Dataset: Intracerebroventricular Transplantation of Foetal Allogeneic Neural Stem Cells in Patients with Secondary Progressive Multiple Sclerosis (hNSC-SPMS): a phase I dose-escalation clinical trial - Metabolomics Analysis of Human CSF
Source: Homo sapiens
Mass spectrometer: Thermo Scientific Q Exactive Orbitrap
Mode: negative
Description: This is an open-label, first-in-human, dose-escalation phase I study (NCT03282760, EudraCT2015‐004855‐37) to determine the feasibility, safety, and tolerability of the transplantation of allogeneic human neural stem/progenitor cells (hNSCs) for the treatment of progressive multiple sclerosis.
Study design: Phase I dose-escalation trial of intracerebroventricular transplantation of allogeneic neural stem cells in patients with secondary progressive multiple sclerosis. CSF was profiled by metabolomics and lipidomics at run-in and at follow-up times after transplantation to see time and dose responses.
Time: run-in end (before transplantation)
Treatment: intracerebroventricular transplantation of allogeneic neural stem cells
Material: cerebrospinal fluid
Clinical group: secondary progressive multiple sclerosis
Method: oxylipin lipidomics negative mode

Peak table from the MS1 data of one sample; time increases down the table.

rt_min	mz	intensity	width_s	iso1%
0.93	144.8688	3.8e4	4	-
0.93	125.8914	3.2e4	12	-
0.93	198.0782	3.1e4	21	-
0.93	124.0505	2.1e5	68	-
0.93	163.0618	2.0e5	7	-
0.93	160.0509	1.2e5	7	-
0.93	131.0352	1.1e5	12	-
0.93	164.0459	1.0e5	6	-
0.93	149.0461	9.6e4	8	-
0.93	146.0351	8.7e4	7	-
0.93	108.0191	7.5e4	63	-
0.93	201.0778	7.0e4	7	-
0.93	123.0189	6.5e4	7	-
0.93	128.8704	6.5e4	12	-
0.93	112.0392	6.3e4	102	-
0.93	104.9526	5.3e4	15	-
0.93	176.0460	5.1e4	7	-
0.93	156.0559	5.1e4	23	-
0.93	138.0299	5.1e4	7	-
0.93	129.8782	4.8e4	11	-
0.93	306.9196	4.4e4	9	-
0.93	195.1135	4.3e4	10	-
0.93	228.9030	4.0e4	7	-
0.93	130.8675	4.0e4	12	-
0.93	173.8685	3.3e4	10	-
0.93	221.8424	3.2e4	3	-
0.93	167.0568	2.6e4	3	-
0.94	121.0396	1.8e5	63	-
0.94	121.0509	1.5e5	27	-
0.94	245.9470	1.4e5	42	-
0.94	110.0348	1.4e5	24	-
0.94	107.0351	1.3e5	21	-
0.94	102.9556	1.3e5	17	-
0.94	133.0511	1.0e5	24	-
0.94	177.0776	8.7e4	30	-
0.94	174.0666	8.1e4	64	-
0.94	136.8908	4.7e4	9	-
0.94	158.0353	4.4e4	6	-
0.94	203.0569	3.9e4	6	-
0.94	204.0891	3.0e4	3	-
0.94	129.8700	3.0e4	3	-
0.94	131.8753	2.9e4	10	-
0.94	196.0620	2.8e4	2	-
0.94	132.0557	2.3e5	65	-
0.94	162.0665	1.3e5	64	-
0.94	181.0502	1.1e5	4	-
0.94	238.9318	6.5e4	13	-
0.94	170.8702	3.3e4	11	-
0.94	122.0237	3.0e4	6	-
0.95	127.0502	1.8e5	65	-
0.95	151.0504	1.3e5	68	-
0.95	127.8726	4.6e4	13	-
0.95	154.8977	4.3e4	13	-
0.95	128.8771	3.2e4	10	-
0.95	149.0541	2.8e4	3	-
0.96	142.0653	1.9e5	5	-
0.96	171.0267	1.0e5	150	-
0.96	186.0556	5.3e4	4	-
0.96	325.8881	5.3e4	13	-
0.96	231.0887	3.6e4	21	-
0.96	136.0394	3.3e4	65	-
0.96	170.9436	3.2e4	10	-
0.96	200.0938	2.7e4	3	-
0.96	148.9489	3.2e4	18	-
0.96	127.0138	3.2e4	97	-
0.97	287.9419	6.3e4	37	-
0.97	341.9085	4.3e4	41	-
0.97	369.8778	3.0e4	11	-
0.98	240.0643	4.2e4	38	-
0.98	147.9567	2.8e4	3	-
0.98	161.9613	1.7e5	46	-
0.98	189.9565	7.9e4	58	-
0.98	188.9487	4.6e4	72	-
0.98	360.9747	3.8e4	11	-
0.98	307.9478	3.1e4	40	-
0.98	137.8914	2.4e4	6	-
0.98	286.9701	2.3e4	4	-
0.99	126.8799	4.2e4	15	-
0.99	223.1199	2.4e4	8	-
1.00	335.9168	1.0e5	25	-
1.00	145.9663	7.0e4	39	-
1.00	207.8365	6.0e4	13	-
1.00	411.9593	4.7e4	3	-
1.00	150.9880	3.7e4	5	-
1.00	262.9457	3.2e4	19	-
1.00	363.8908	3.1e4	25	-
1.00	312.9275	2.9e4	22	-
1.00	251.1153	2.1e4	4	-
1.00	227.9126	2.1e4	4	-
1.00	167.0195	1.7e5	5	-
1.00	291.8855	1.0e5	4	-
1.00	280.9896	9.2e4	21	-
1.00	293.8830	6.1e4	4	-
1.00	136.8936	5.6e4	22	-
1.00	200.9487	5.1e4	36	-
1.00	156.9585	5.1e4	39	-
1.00	183.8974	4.1e4	34	-
1.00	139.9071	3.7e4	45	-
1.00	139.0158	2.7e4	7	-
1.00	226.9659	2.5e4	9	-
1.00	237.0994	2.1e4	3	-
1.01	213.0490	4.8e4	15	-
1.01	166.9236	4.4e4	34	-
1.01	136.9088	4.1e4	43	-
1.01	213.0255	3.5e4	4	-
1.01	301.9141	2.5e4	2	-
1.01	144.9665	2.3e4	4	-
1.02	248.9607	8.9e4	29	-
1.02	180.8991	5.1e4	33	-
1.02	379.9066	5.0e4	26	-
1.02	225.0318	2.6e4	7	-
1.02	447.8942	2.7e4	16	-
1.03	267.9292	1.3e5	35	-
1.03	225.9155	7.1e4	34	-
1.03	205.8395	6.4e4	13	-
1.03	585.9819	4.1e4	15	-
1.03	587.9790	3.5e4	32	-
1.03	660.0010	2.9e4	7	-
1.03	122.0237	2.5e4	2	-
1.03	403.9043	2.4e4	4	-
1.03	310.9314	2.3e4	27	-
1.03	254.9171	2.2e4	6	-
1.03	139.0867	2.1e4	3	-
1.04	357.9246	1.1e5	34	-
1.04	104.9268	6.8e4	50	-
1.04	150.0551	2.8e4	98	-
1.04	244.8977	2.1e4	4	-
1.04	173.0815	9.2e4	9	-
1.04	328.9043	2.7e4	6	-
1.04	227.9126	2.3e4	2	-
1.04	189.8540	2.3e4	6	-
1.04	168.0660	2.3e4	3	-
1.05	316.9482	5.5e4	15	-
1.05	186.8651	2.5e4	8	-
1.05	221.8423	2.5e4	4	-
1.06	158.0815	5.4e4	7	-
1.06	254.9267	3.3e4	43	-
1.06	205.0980	2.2e4	2	-
1.06	186.9290	5.3e4	40	-
1.06	184.0974	2.3e4	5	-
1.06	194.9239	2.2e4	5	-
1.06	275.1518	2.2e4	5	-
1.07	390.0770	2.4e4	4	-
1.08	181.0613	2.6e4	5	-
1.08	226.0240	2.3e4	28	-
1.08	170.0815	2.2e4	5	-
1.08	158.9745	2.2e4	4	-
1.08	218.1045	2.3e4	16	-
1.09	185.0426	2.8e5	4	-
1.09	175.0137	2.6e5	4	-
1.09	229.0692	1.7e5	4	-
1.09	177.0108	9.1e4	4	-
1.09	383.9766	9.1e4	4	-
1.09	247.0138	5.6e4	4	-
1.09	206.9514	5.0e4	4	-
1.09	237.0145	4.8e4	3	-
1.09	209.9497	4.4e4	3	-
1.09	259.9991	3.6e4	4	-
1.09	216.9803	3.2e4	2	-
1.09	175.9883	2.6e4	2	-
1.09	163.0507	2.5e4	4	-
1.09	112.9980	2.4e4	4	-
1.09	236.9849	2.3e4	3	-
1.09	210.9500	2.1e4	3	-
1.10	257.1006	6.5e4	2	-
1.10	361.9948	6.2e4	4	-
1.10	243.0846	3.4e4	3	-
1.10	261.9783	3.2e4	4	-
1.10	241.0846	3.2e4	3	-
1.10	125.8989	2.7e4	9	-
1.10	661.9986	2.6e4	6	-
1.10	155.0706	2.3e4	5	-
1.10	286.9698	2.2e4	7	-
1.10	204.0888	2.3e4	13	-
1.10	227.0534	2.2e4	3	-
1.10	201.1129	2.1e4	5	-
1.11	137.0458	2.1e4	7	-
1.12	242.1048	2.3e4	5	-
1.12	179.0708	2.2e4	25	-
1.13	172.9907	1.5e5	6	-
1.13	211.0975	3.1e4	7	-
1.13	259.9468	2.9e4	27	-
1.13	285.0655	2.2e4	4	-
1.13	255.0878	1.1e5	7	-
1.13	136.9314	3.3e4	66	-
1.13	241.1093	2.6e4	13	-
1.14	213.0775	2.8e4	27	-
1.14	117.0449	2.5e4	6	-
1.15	170.8326	2.8e4	13	-
1.15	242.0554	2.2e4	3	-
1.15	263.1041	1.3e5	7	-
1.15	186.8651	2.6e4	5	-
1.16	131.0353	1.2e5	15	-
1.16	244.9977	5.3e4	4	-
1.16	211.1086	2.7e4	42	-
1.16	172.0510	2.3e4	4	-
1.16	190.0618	2.3e4	7	-
1.16	256.1208	2.2e4	4	-
1.16	273.1360	2.1e4	6	-
1.17	129.0450	2.2e4	6	-
1.17	229.1445	2.2e4	4	-
1.18	212.0020	3.3e4	6	-
1.18	275.1518	2.3e4	5	-
1.18	122.0600	2.2e4	4	-
1.18	155.0706	2.1e4	4	-
1.19	254.9172	2.2e4	9	-
1.19	329.9012	3.6e4	70	-
1.19	227.0935	2.4e4	21	-
1.19	237.0994	2.3e4	5	-
1.20	261.9144	3.4e4	76	-
1.21	297.9012	3.6e4	28	-
1.21	242.0555	2.3e4	2	-
1.21	228.0890	2.1e4	2	-
1.21	225.0075	2.7e5	8	-
1.21	226.0068	3.6e4	7	-
1.22	241.0693	4.5e4	10	-
1.22	227.0042	2.8e4	5	-
1.22	169.0863	2.7e4	23	-
1.23	197.0427	7.5e4	11	-
1.23	187.0138	4.8e4	11	-
1.23	447.0647	2.5e4	4	-
1.23	200.0936	2.3e4	11	-
1.23	122.0713	2.4e4	17	-
1.23	116.0342	2.2e4	4	-
1.25	150.9820	3.8e4	53	-
1.25	196.8848	2.1e4	4	-
1.25	159.8930	6.5e4	148	-
1.25	140.0819	3.0e4	64	-
1.25	328.9043	2.4e4	22	-
1.25	263.1518	2.2e4	4	-
1.26	183.1133	5.6e4	72	-
1.26	114.9351	4.4e4	60	-
1.26	140.0581	2.9e4	63	-
1.27	125.8981	2.4e4	11	-
1.27	285.0656	2.4e4	14	-
1.27	731.1782	2.3e4	10	-
1.28	283.2647	2.3e4	7	-
1.29	164.9563	5.0e4	77	-
1.29	225.8972	3.7e4	31	-
1.29	198.9360	2.3e4	16	-
1.29	286.9700	2.3e4	20	-
1.29	206.9724	4.3e4	68	-
1.29	164.8947	4.1e4	73	-
1.29	447.0646	2.1e4	5	-
1.30	136.8933	3.8e4	4	-
1.30	291.8844	2.1e4	3	-
1.31	397.8888	3.3e4	30	-
1.31	184.0973	3.0e4	55	-
1.31	275.1518	2.4e4	4	-
1.31	187.9412	2.3e4	18	-
1.31	303.9891	5.6e4	37	-
1.31	157.0974	3.5e4	142	-
1.31	365.8883	3.2e4	26	-
1.31	223.1087	2.1e4	7	-
1.33	185.0272	2.7e4	5	-
1.33	658.1588	2.1e4	14	-
1.33	187.0971	1.7e5	7	-
1.33	186.1130	3.9e4	8	-
1.33	176.9979	2.7e4	25	-
1.33	661.9984	2.6e4	13	-
1.33	204.9931	2.1e4	16	-
1.34	134.9869	2.3e4	13	-
1.34	245.9834	2.1e4	14	-
1.35	339.9197	5.3e4	71	-
1.35	209.0790	2.7e4	4	-
1.35	660.0011	2.6e4	12	-
1.35	152.0708	3.2e4	75	-
1.35	229.8742	3.0e4	18	-
1.36	258.9789	2.1e4	5	-
1.37	178.9772	1.7e5	68	-
1.37	178.9932	2.4e4	10	-
1.37	164.8354	2.1e4	3	-
1.37	250.1562	2.1e4	3	-
1.38	190.9279	1.3e5	68	-
1.38	152.9776	5.7e4	68	-
1.39	241.1195	4.0e4	62	-
1.39	197.9020	3.9e4	31	-
1.39	210.9499	2.1e4	4	-
1.41	235.9261	1.6e5	65	-
1.41	596.0108	2.8e4	14	-
1.41	233.9467	4.7e4	70	-
1.41	215.8684	2.4e4	6	-
1.42	131.0352	7.7e4	7	-
1.42	141.0548	2.3e4	13	-
1.43	102.9475	5.5e4	61	-
1.43	227.9126	2.1e4	6	-
1.43	189.0076	3.2e4	20	-
1.43	180.9121	2.1e4	15	-
1.44	140.0707	1.3e5	88	-
1.44	163.0869	7.0e4	66	-
1.45	139.0867	2.8e4	62	-
1.47	329.8591	4.9e4	8	-
1.47	327.8621	5.2e4	8	-
1.47	144.9584	4.7e4	77	-
1.47	236.1405	4.4e4	65	-
1.47	303.9113	3.2e4	6	-
1.47	202.9645	2.1e4	3	-
1.47	273.1358	2.1e4	8	-
1.48	328.9951	3.9e4	6	-
1.48	207.1136	3.6e4	67	-
1.48	337.8910	3.5e4	6	-
1.48	293.8824	3.2e4	7	-
1.49	311.9431	1.7e5	6	-
1.49	329.9536	1.4e5	7	-
1.49	357.9486	8.9e4	6	-
1.49	355.9692	6.6e4	6	-
1.49	302.9959	5.6e4	6	-
1.49	132.0656	2.6e4	44	-
1.49	275.0010	2.3e4	4	-
1.49	301.9584	2.3e4	4	-
1.49	256.1305	2.3e4	36	-
1.49	213.0254	2.6e5	6	-
1.49	411.9590	2.5e5	6	-
1.49	155.0818	1.4e5	66	-
1.49	167.0194	1.3e5	6	-
1.49	301.9141	7.1e4	6	-
1.49	300.9998	6.6e4	6	-
1.49	154.0865	6.1e4	146	-
1.49	315.9489	5.4e4	6	-
1.49	146.0238	5.2e4	9	-
1.49	255.9529	4.4e4	7	-
1.49	284.9557	3.2e4	6	-
1.49	347.9197	3.2e4	6	-
1.49	168.0659	2.5e4	68	-
1.49	175.9589	2.2e4	28	-
1.50	113.0708	3.3e5	140	-
1.50	125.0709	2.1e5	64	-
1.50	137.0710	2.0e5	65	-
1.50	149.0711	1.5e5	65	-
1.50	126.0550	1.5e5	78	-
1.50	312.9511	1.5e5	6	-
1.50	153.1025	7.3e4	73	-
1.50	479.9706	5.9e4	5	-
1.50	222.1247	4.9e4	64	-
1.50	193.0978	4.2e4	63	-
1.50	234.1248	3.6e4	63	-
1.50	210.1245	3.1e4	65	-
1.50	469.9415	3.0e4	4	-
1.50	447.9180	2.8e4	4	-
1.50	459.9132	2.5e4	4	-
1.50	275.1517	2.5e4	26	-
1.50	170.0816	2.4e4	17	-
1.50	214.0247	2.3e4	4	-
1.50	122.0600	2.1e4	20	-
1.51	291.8850	5.6e4	10	-
1.51	283.9480	4.1e4	7	-
1.51	182.0817	3.5e4	137	-
1.51	327.9743	2.3e4	18	-
1.51	319.9246	2.1e4	4	-
1.51	412.9604	4.5e4	6	-
1.51	345.9404	2.9e4	5	-
1.51	302.9220	2.6e4	4	-
1.51	118.9316	2.4e4	9	-
1.51	250.1199	2.4e4	18	-
1.51	141.0548	2.1e4	3	-
1.52	403.9723	4.7e4	7	-
1.53	255.1352	3.1e4	68	-
1.53	108.0443	6.7e4	69	-
1.53	152.0820	3.8e4	65	-
1.53	285.0656	2.5e4	4	-
1.55	274.1315	2.1e4	4	-
1.55	179.0820	6.9e4	64	-
1.55	168.1135	5.1e4	61	-
1.55	180.1136	2.5e4	14	-
1.57	114.0742	2.2e4	8	-
1.57	202.9644	2.1e4	4	-
1.58	249.1358	3.2e4	61	-
1.58	177.1027	2.2e4	45	-
1.59	171.0768	4.0e4	60	-
1.59	216.9671	2.3e4	13	-
1.59	379.9066	2.2e4	8	-
1.59	179.0931	3.9e4	64	-
1.59	132.0445	2.2e4	39	-
1.60	181.0977	7.3e4	70	-
1.60	179.1013	4.9e4	63	-
1.60	209.1292	2.6e4	86	-
1.60	181.0613	2.2e4	25	-
1.61	194.0931	1.2e5	61	-
1.61	118.0498	6.2e4	63	-
1.61	129.0659	4.0e4	57	-
1.61	224.1039	3.5e4	59	-
1.61	248.1406	3.2e4	61	-
1.61	176.9979	2.4e4	6	-
1.61	278.8535	2.2e4	13	-
1.61	131.0703	1.7e5	18	-
1.61	167.0819	1.0e5	65	-
1.61	153.0661	9.8e4	68	-
1.61	191.0821	3.8e4	61	-
1.61	152.9037	2.2e4	11	-
1.61	660.0009	2.1e4	4	-
1.62	232.1092	3.1e4	62	-
1.62	251.1152	2.7e4	28	-
1.62	252.1356	2.7e4	26	-
1.62	223.1087	2.4e4	17	-
1.62	170.0815	2.1e4	13	-
1.63	141.0660	9.7e4	72	-
1.63	136.8933	3.5e4	6	-
1.63	185.0926	3.4e4	56	-
1.63	225.1243	3.0e4	52	-
1.63	297.9010	2.7e4	21	-
